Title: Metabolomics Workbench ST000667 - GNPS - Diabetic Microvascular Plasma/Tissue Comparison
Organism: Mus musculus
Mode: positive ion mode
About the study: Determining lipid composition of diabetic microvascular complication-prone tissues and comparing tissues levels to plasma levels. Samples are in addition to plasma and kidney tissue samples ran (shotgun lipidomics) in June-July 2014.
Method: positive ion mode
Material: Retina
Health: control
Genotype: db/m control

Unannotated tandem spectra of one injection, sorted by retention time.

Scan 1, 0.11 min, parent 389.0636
195.036 = 100
116.967 = 36
371.055 = 18
389.064 = 8
134.980 = 6
329.008 = 5
152.988 = 3
266.937 = 2
222.950 = 2
177.026 = 1
114.949 = 1

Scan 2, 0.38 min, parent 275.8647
201.933 = 100
112.896 = 22
275.868 = 18
114.895 = 1

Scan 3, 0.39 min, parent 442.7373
112.895 = 100
442.736 = 76
114.894 = 57
270.831 = 49
336.694 = 34
292.878 = 30
294.873 = 28
268.831 = 26
286.803 = 22
262.760 = 20
360.727 = 18
344.764 = 16
136.940 = 14
310.846 = 12
334.699 = 10
260.756 = 9
342.766 = 6
334.683 = 6

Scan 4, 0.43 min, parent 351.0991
351.099 = 100
112.896 = 21
186.995 = 20
268.829 = 12
112.908 = 11
268.998 = 7
269.013 = 7
334.218 = 7
136.941 = 6
168.947 = 5
291.070 = 5
252.874 = 5
334.204 = 4
276.902 = 3
253.027 = 3
154.931 = 3
96.930 = 2
104.991 = 2

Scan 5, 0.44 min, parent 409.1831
409.185 = 100
310.847 = 35
114.894 = 19
245.112 = 14
176.875 = 13
212.868 = 11
212.975 = 11
310.949 = 10
136.940 = 8
112.897 = 8
266.838 = 8
234.921 = 6
308.850 = 5
349.045 = 4
212.895 = 4
311.126 = 4
291.049 = 4
308.862 = 3

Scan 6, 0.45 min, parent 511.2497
511.249 = 100
270.941 = 30
136.937 = 20
166.951 = 19
346.936 = 15
352.945 = 14
330.961 = 13
368.928 = 8
352.963 = 8
331.021 = 8
450.921 = 6
370.852 = 6
254.901 = 5
252.918 = 5
218.944 = 4
466.864 = 3
138.937 = 2
114.893 = 2

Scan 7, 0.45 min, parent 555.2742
555.274 = 100
456.869 = 15
112.898 = 11
292.874 = 11
494.871 = 4
457.185 = 4
136.940 = 3
270.936 = 3
210.872 = 3
472.845 = 2
234.914 = 2

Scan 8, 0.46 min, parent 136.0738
136.074 = 100
109.010 = 8
65.040 = 4
77.039 = 3
119.035 = 2

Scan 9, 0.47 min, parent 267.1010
250.182 = 100
168.944 = 62
194.116 = 44
123.078 = 18
120.929 = 17

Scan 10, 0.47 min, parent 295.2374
295.237 = 100
237.082 = 39
195.034 = 30
222.148 = 28
116.968 = 22
136.938 = 13
123.116 = 12
278.125 = 8
94.936 = 7
158.051 = 7
114.895 = 6
201.044 = 5
112.891 = 4
81.072 = 4
157.049 = 4
234.938 = 4
221.132 = 3
134.981 = 3

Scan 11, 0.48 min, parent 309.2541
292.202 = 100
309.253 = 97
236.164 = 35
209.128 = 13
123.116 = 12
218.127 = 5
208.147 = 3
126.056 = 3
116.969 = 3
112.895 = 2
125.069 = 2
195.039 = 2
170.117 = 2
274.193 = 2
81.069 = 2
57.073 = 2
208.173 = 2
196.041 = 1

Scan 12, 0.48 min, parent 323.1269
323.124 = 100
306.214 = 38
262.982 = 30
250.176 = 24
123.117 = 23
305.241 = 19
262.989 = 13
112.895 = 12
104.995 = 8
98.973 = 8
159.035 = 7
136.982 = 6
250.190 = 4
180.959 = 4
166.951 = 4

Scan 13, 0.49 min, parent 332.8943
136.939 = 100
234.916 = 56
332.897 = 32
272.947 = 19
114.893 = 9
270.943 = 5
234.991 = 5
272.936 = 4
59.064 = 2

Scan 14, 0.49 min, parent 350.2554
350.255 = 100
59.063 = 31
333.202 = 20
292.209 = 4
156.040 = 4
332.196 = 4
266.150 = 1
136.945 = 1
332.145 = 1
116.964 = 1
195.038 = 1

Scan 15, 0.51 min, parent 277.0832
277.083 = 100
157.020 = 12
98.977 = 11
217.017 = 10
157.050 = 9
96.922 = 5
112.896 = 4
217.035 = 1
199.035 = 1
156.933 = 1
129.066 = 1
216.989 = 1

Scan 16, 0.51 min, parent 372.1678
372.170 = 100
355.110 = 30
356.207 = 12
355.210 = 6
355.097 = 6
59.066 = 6
355.089 = 4

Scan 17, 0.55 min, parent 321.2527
321.252 = 100
248.163 = 46
123.116 = 11
182.119 = 10
200.972 = 6
230.154 = 3
109.105 = 3
238.934 = 3
157.096 = 3
160.901 = 2
81.067 = 2
261.101 = 2
189.097 = 1
160.073 = 1
59.063 = 1
260.968 = 1
80.951 = 1
140.957 = 1

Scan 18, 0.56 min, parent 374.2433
374.246 = 100
313.914 = 11
271.939 = 8
59.062 = 1

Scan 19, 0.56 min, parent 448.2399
448.243 = 100
59.062 = 41
133.070 = 21
60.064 = 16
267.118 = 9
137.095 = 2

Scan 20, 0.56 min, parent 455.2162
455.213 = 100
69.046 = 69
121.065 = 19
387.190 = 15
261.106 = 12
387.165 = 11
105.074 = 9
394.937 = 4

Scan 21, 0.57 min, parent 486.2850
486.280 = 100
100.112 = 26
83.087 = 2
105.067 = 2
387.190 = 2
195.030 = 1

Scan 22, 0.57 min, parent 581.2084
195.036 = 100
581.213 = 23
116.968 = 10
518.862 = 2
152.986 = 1

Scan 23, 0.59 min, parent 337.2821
337.282 = 100
216.953 = 34
320.227 = 31
264.196 = 25
123.119 = 14
198.147 = 13
201.041 = 12
256.962 = 9
320.242 = 7
59.064 = 6
81.071 = 5
279.098 = 5
214.960 = 4
98.974 = 3
96.930 = 1

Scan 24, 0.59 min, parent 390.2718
390.271 = 100
373.230 = 20
196.042 = 19
302.186 = 13
195.032 = 12
316.197 = 9
116.971 = 8
232.143 = 7
105.068 = 4
275.185 = 4
106.074 = 3
140.069 = 2
355.080 = 2
289.214 = 1
191.113 = 1

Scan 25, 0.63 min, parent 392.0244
374.242 = 100
376.246 = 38
376.266 = 26
271.946 = 8
375.251 = 5

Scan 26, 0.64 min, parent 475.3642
475.366 = 100
376.260 = 78
59.063 = 23
415.215 = 8
100.113 = 7
433.218 = 4
293.184 = 4
302.187 = 3
83.088 = 2
307.104 = 2
120.091 = 1
473.847 = 1
60.067 = 1
380.464 = 1
375.062 = 1
358.238 = 1
355.212 = 1

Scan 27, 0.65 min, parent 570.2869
195.037 = 100
570.290 = 86
116.968 = 11
376.258 = 4
134.979 = 3

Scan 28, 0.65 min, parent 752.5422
377.263 = 100
376.260 = 93
438.198 = 6
437.189 = 3
375.105 = 2
395.272 = 1
437.212 = 1

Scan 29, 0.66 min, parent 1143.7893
393.287 = 100
768.538 = 86
376.260 = 56
751.508 = 31
1143.788 = 19

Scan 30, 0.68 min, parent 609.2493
195.036 = 100
116.968 = 12
415.213 = 6
414.225 = 3
134.978 = 2
488.968 = 2
415.226 = 2
549.174 = 1
440.962 = 1
